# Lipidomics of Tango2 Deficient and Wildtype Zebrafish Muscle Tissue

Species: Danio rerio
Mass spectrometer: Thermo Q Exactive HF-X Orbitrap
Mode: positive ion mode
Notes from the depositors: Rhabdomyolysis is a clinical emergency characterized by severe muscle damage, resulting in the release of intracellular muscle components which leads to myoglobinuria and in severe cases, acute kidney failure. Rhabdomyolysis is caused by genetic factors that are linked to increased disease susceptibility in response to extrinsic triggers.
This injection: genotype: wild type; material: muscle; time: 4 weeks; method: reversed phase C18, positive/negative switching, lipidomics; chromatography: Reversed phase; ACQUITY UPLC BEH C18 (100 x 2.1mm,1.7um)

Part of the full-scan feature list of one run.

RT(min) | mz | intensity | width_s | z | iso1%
11.86 | 487.2823 | 9.9e6 | 7 | - | -
11.86 | 856.6342 | 7.8e6 | 11 | - | -
11.86 | 737.5447 | 5.3e6 | 5 | 1 | 68
11.86 | 835.6909 | 4.2e6 | 7 | - | -
11.86 | 1562.2518 | 4.1e6 | 7 | 1 | 92
11.86 | 351.2897 | 3.9e6 | 5 | - | -
11.86 | 905.6830 | 3.8e6 | 5 | - | -
11.86 | 580.5670 | 2.7e6 | 10 | - | -
11.86 | 530.3246 | 2.7e6 | 5 | - | -
11.86 | 544.5457 | 2.6e6 | 9 | - | -
11.86 | 847.6738 | 2.3e6 | 9 | - | -
11.88 | 638.6086 | 3.6e7 | 8 | 1 | 41
11.88 | 818.6732 | 3.3e7 | 7 | 1 | 53
11.88 | 688.5888 | 1.7e7 | 7 | - | -
11.88 | 698.2557 | 1.0e7 | 5 | - | -
11.88 | 693.5436 | 1.0e7 | 8 | 1 | 49
11.88 | 699.2561 | 7.3e6 | 5 | 1 | 68
11.88 | 752.6401 | 6.8e6 | 15 | - | -
11.88 | 621.6019 | 3.5e6 | 12 | - | -
11.88 | 650.5732 | 3.3e6 | 14 | - | -
11.88 | 655.5286 | 3.1e6 | 16 | - | -
11.88 | 709.5165 | 2.3e6 | 7 | - | -
11.90 | 627.5332 | 3.7e7 | 7 | 1 | 43
11.90 | 361.2740 | 3.4e7 | 7 | 1 | 25
11.90 | 970.7266 | 2.6e7 | 7 | 1 | 69
11.90 | 683.5015 | 2.6e7 | 7 | 1 | 43
11.90 | 794.6876 | 2.2e7 | 7 | 1 | 49
11.90 | 671.5617 | 1.8e7 | 7 | 1 | 49
11.90 | 287.2372 | 1.4e7 | 7 | - | -
11.90 | 878.6637 | 1.3e7 | 9 | 1 | 60
11.90 | 269.2266 | 1.1e7 | 7 | - | -
11.90 | 908.7356 | 9.4e6 | 30 | 1 | 59
11.90 | 666.6393 | 7.8e6 | 7 | - | -
11.90 | 968.7114 | 7.7e6 | 8 | 1 | 64
11.90 | 568.5665 | 5.9e6 | 5 | - | -
11.90 | 632.6349 | 5.9e6 | 5 | - | -
11.90 | 910.6902 | 5.6e6 | 8 | 1 | 67
11.90 | 615.5344 | 4.9e6 | 22 | - | -
11.90 | 648.6274 | 3.8e6 | 14 | - | -
11.90 | 613.4843 | 2.4e6 | 13 | - | -
